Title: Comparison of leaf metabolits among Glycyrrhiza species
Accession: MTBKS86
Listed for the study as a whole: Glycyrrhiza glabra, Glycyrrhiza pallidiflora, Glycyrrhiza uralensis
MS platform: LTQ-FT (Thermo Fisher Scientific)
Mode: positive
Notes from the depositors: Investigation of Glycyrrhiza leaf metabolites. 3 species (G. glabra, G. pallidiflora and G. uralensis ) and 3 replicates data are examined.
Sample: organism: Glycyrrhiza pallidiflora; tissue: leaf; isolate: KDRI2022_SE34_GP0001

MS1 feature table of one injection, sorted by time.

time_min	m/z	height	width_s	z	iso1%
32.73	410.177	5.8e4	8	1	21
32.73	393.150	4.7e4	10	-	-
32.73	547.346	4.5e4	8	1	37
32.73	802.315	4.0e4	10	-	-
32.73	807.241	3.2e4	10	-	-
32.73	656.313	2.4e4	11	-	-
32.73	1125.686	2.3e4	15	-	-
32.73	685.167	2.2e4	10	-	-
32.73	257.081	2.2e4	10	-	-
32.73	520.203	1.8e4	7	-	-
32.76	410.170	8.9e4	13	1	22
32.76	393.144	7.2e4	11	1	21
32.76	555.208	7.1e4	8	-	-
32.76	412.206	6.2e4	15	1	23
32.76	412.214	5.0e4	11	-	-
32.76	476.213	4.8e4	5	-	-
32.76	438.234	4.5e4	10	-	-
32.76	412.128	4.3e4	10	-	-
32.76	609.220	4.0e4	10	2	58
32.76	608.202	3.8e4	8	2	61
32.76	802.287	3.8e4	11	1	35
32.76	413.147	3.3e4	11	-	-
32.76	807.270	3.0e4	10	-	-
32.76	443.189	2.5e4	6	-	-
32.76	393.189	2.4e4	8	-	-
32.76	205.088	2.1e4	8	-	-
32.76	804.350	2.0e4	10	1	62
32.78	809.322	7.3e4	11	1	57
32.78	417.161	6.6e4	13	1	14
32.78	806.403	6.6e4	9	1	35
32.78	481.168	4.8e4	11	-	-
32.78	625.285	3.9e4	8	-	-
32.78	208.389	3.9e4	13	-	-
32.78	979.273	3.7e4	15	1	55
32.78	789.377	3.3e4	11	-	-
32.78	377.171	3.2e4	13	-	-
32.78	811.343	3.0e4	9	-	-
32.78	579.386	2.9e4	8	-	-
32.78	377.178	2.7e4	15	-	-
32.78	787.340	2.6e4	9	-	-
32.78	393.160	2.1e4	10	-	-
32.78	208.395	2.0e4	11	-	-
32.78	786.306	1.8e4	8	-	-
32.81	476.213	3.3e4	11	-	-
32.81	307.103	2.9e4	8	-	-
32.81	1039.307	2.8e4	16	-	-
32.81	419.191	2.2e4	9	-	-
32.81	575.231	2.2e4	10	-	-
32.84	312.589	1.0e5	18	-	-
32.84	380.032	8.3e4	26	-	-
32.84	494.260	7.0e4	11	1	15
32.84	499.215	5.5e4	13	-	-
32.84	312.592	5.4e4	13	-	-
32.84	1041.344	5.3e4	11	-	-
32.84	479.119	4.6e4	8	-	-
32.84	208.390	4.0e4	10	-	-
32.84	376.035	3.8e4	56	1	20
32.84	375.238	3.1e4	11	-	-
32.84	543.184	2.5e4	13	-	-
32.84	835.359	2.2e4	8	-	-
32.84	312.595	2.1e4	14	-	-
32.84	312.577	2.0e4	10	-	-
32.86	441.173	9.1e4	13	1	22
32.86	309.998	5.1e4	29	-	-
32.86	1271.328	4.6e4	10	1	53
32.86	1249.346	3.1e4	10	1	55
32.86	441.160	2.0e4	13	-	-
32.86	352.579	1.9e4	11	-	-
32.86	967.270	1.8e4	10	-	-
32.89	647.131	5.8e4	16	1	31
32.89	647.148	4.0e4	14	1	32
32.89	1175.274	3.4e4	8	-	-
32.89	1197.256	3.4e4	10	1	54
32.92	573.086	8.9e4	13	1	22
32.92	551.083	4.7e4	13	1	34
32.92	208.389	3.0e4	8	-	-
32.92	551.095	2.9e4	11	-	-
32.92	644.150	2.8e4	8	-	-
32.97	391.233	2.0e4	10	-	-
33.00	569.187	8.3e4	10	1	22
33.00	521.260	7.4e4	12	1	22
33.00	373.222	3.7e4	7	-	-
33.00	591.169	3.1e4	10	-	-
33.00	413.215	2.6e4	8	-	-
33.00	543.222	2.5e4	10	-	-
33.03	380.032	8.2e4	7	1	20
33.03	656.255	6.7e4	11	-	-
33.03	523.348	3.7e4	15	1	44
33.03	433.113	3.6e4	7	-	-
33.03	810.400	2.9e4	66	-	-
33.03	810.373	2.8e4	67	-	-
33.03	611.364	2.6e4	11	-	-
33.03	543.234	1.9e4	9	-	-
33.03	538.266	1.8e4	13	1	21
33.06	661.211	4.9e4	13	1	30
33.06	811.419	4.6e4	80	-	-
33.06	639.229	4.0e4	13	-	-
33.06	545.330	1.9e4	9	-	-
33.06	545.257	1.8e4	8	-	-
33.09	435.092	6.0e4	10	-	-
